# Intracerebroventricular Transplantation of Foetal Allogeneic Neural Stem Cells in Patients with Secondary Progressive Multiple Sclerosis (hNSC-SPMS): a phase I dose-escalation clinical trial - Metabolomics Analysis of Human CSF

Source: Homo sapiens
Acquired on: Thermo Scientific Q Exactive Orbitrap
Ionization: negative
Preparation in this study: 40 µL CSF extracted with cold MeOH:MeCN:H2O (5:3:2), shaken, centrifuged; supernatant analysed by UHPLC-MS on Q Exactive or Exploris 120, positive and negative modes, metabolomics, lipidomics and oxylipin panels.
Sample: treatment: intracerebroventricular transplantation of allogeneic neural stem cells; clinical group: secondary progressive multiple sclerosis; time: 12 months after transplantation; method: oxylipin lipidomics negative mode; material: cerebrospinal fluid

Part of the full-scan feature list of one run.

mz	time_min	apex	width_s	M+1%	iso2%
310.9029	0.78	3.9e4	3	-	-
167.8333	0.78	2.2e5	6	-	-
264.7810	0.78	1.4e5	5	-	-
212.0203	0.78	9.9e4	4	-	-
320.7426	0.78	8.1e4	4	-	-
644.6886	0.78	7.7e4	4	-	-
191.0553	0.78	7.1e4	4	-	-
180.8588	0.78	7.1e4	5	-	-
177.8591	0.78	6.1e4	5	-	-
197.0310	0.78	5.7e4	3	-	-
582.7353	0.78	5.7e4	3	-	-
227.9994	0.78	5.6e4	2	-	-
646.6863	0.78	4.4e4	3	-	-
436.6598	0.78	4.4e4	2	-	-
262.7841	0.79	2.2e5	5	-	-
154.8678	0.79	1.9e5	2	-	-
157.8618	0.79	1.8e5	3	-	-
148.8628	0.79	1.6e5	4	-	-
173.8419	0.79	1.6e5	2	-	-
135.8936	0.79	1.5e5	3	-	-
260.7870	0.79	1.2e5	5	-	-
156.8648	0.79	1.1e5	2	-	-
584.7329	0.79	1.1e5	4	-	-
132.8991	0.79	9.1e4	2	-	-
525.7086	0.79	8.7e4	3	-	-
259.0227	0.79	8.6e4	4	-	-
642.6913	0.79	8.2e4	4	-	-
322.7397	0.79	7.7e4	4	-	-
346.7277	0.79	7.6e4	5	-	-
137.8906	0.79	7.1e4	3	-	-
583.6673	0.79	5.7e4	3	-	-
496.6156	0.79	5.6e4	2	-	-
702.6473	0.79	5.5e4	2	-	-
350.7860	0.79	5.4e4	4	-	-
438.6566	0.79	5.2e4	4	-	-
556.5711	0.79	5.0e4	2	-	-
440.6540	0.79	5.0e4	2	-	-
318.7455	0.79	4.2e4	3	-	-
308.0988	0.79	3.0e5	6	-	-
250.9543	0.79	2.8e5	4	-	-
175.8388	0.79	1.3e5	2	-	-
304.7651	0.79	1.2e5	5	-	-
252.9514	0.79	8.3e4	4	-	-
528.7709	0.79	8.0e4	4	-	-
290.0883	0.79	7.7e4	4	-	-
398.6951	0.79	6.5e4	4	-	-
107.9057	0.79	5.9e4	4	-	-
700.6506	0.79	5.8e4	3	-	-
156.9664	0.79	5.5e4	2	-	-
575.1071	0.79	5.4e4	4	-	-
178.8330	0.79	5.3e4	2	-	-
378.7015	0.79	4.7e4	3	-	-
228.8131	0.79	4.4e4	2	-	-
198.0980	0.80	3.3e5	2	-	-
196.0967	0.80	2.7e5	2	-	-
197.5152	0.80	2.6e5	3	-	-
195.5226	0.80	2.1e5	3	-	-
232.9881	0.80	1.9e5	5	-	-
200.0994	0.80	1.5e5	2	-	-
468.8151	0.80	1.4e5	4	-	-
199.5079	0.80	1.2e5	2	-	-
340.7365	0.80	8.4e4	5	-	-
524.7769	0.80	7.8e4	4	-	-
149.9344	0.80	6.8e4	4	-	-
352.7831	0.80	6.5e4	4	-	-
259.8949	0.80	6.4e4	4	-	-
114.9328	0.80	6.1e4	5	-	-
470.8121	0.80	6.1e4	4	-	-
163.0550	0.80	3.7e4	1	-	-
338.7150	0.80	3.6e4	4	-	-
339.7132	0.80	2.8e4	3	-	-
147.9372	0.80	2.1e5	5	-	-
197.5194	0.80	2.0e5	3	-	-
117.9274	0.80	1.9e5	6	-	-
195.5268	0.80	1.7e5	3	-	-
237.9149	0.80	1.6e5	5	-	-
330.9160	0.80	1.5e5	4	-	-
315.8588	0.80	1.5e5	5	-	-
526.7738	0.80	1.2e5	4	-	-
350.9010	0.80	1.2e5	4	-	-
466.8180	0.80	1.0e5	5	-	-
586.7300	0.80	9.2e4	4	-	-
199.5120	0.80	9.0e4	2	-	-
255.2330	0.80	8.5e4	6	-	-
140.0108	0.80	8.3e4	15	-	-
352.8980	0.80	8.3e4	4	-	-
453.7842	0.80	7.7e4	5	-	-
168.8313	0.80	7.6e4	5	-	-
170.8466	0.80	6.9e4	3	-	-
340.7117	0.80	6.6e4	3	-	-
366.0573	0.80	6.2e4	3	-	-
523.7112	0.80	6.2e4	3	-	-
191.9276	0.80	5.9e4	4	-	-
527.7052	0.80	5.8e4	3	-	-
118.9256	0.80	5.8e4	5	-	-
457.7782	0.80	5.6e4	4	-	-
465.7526	0.80	5.3e4	3	-	-
224.0316	0.80	4.5e4	6	-	-
271.8949	0.80	3.4e4	3	-	-
588.7281	0.80	3.2e4	2	-	-
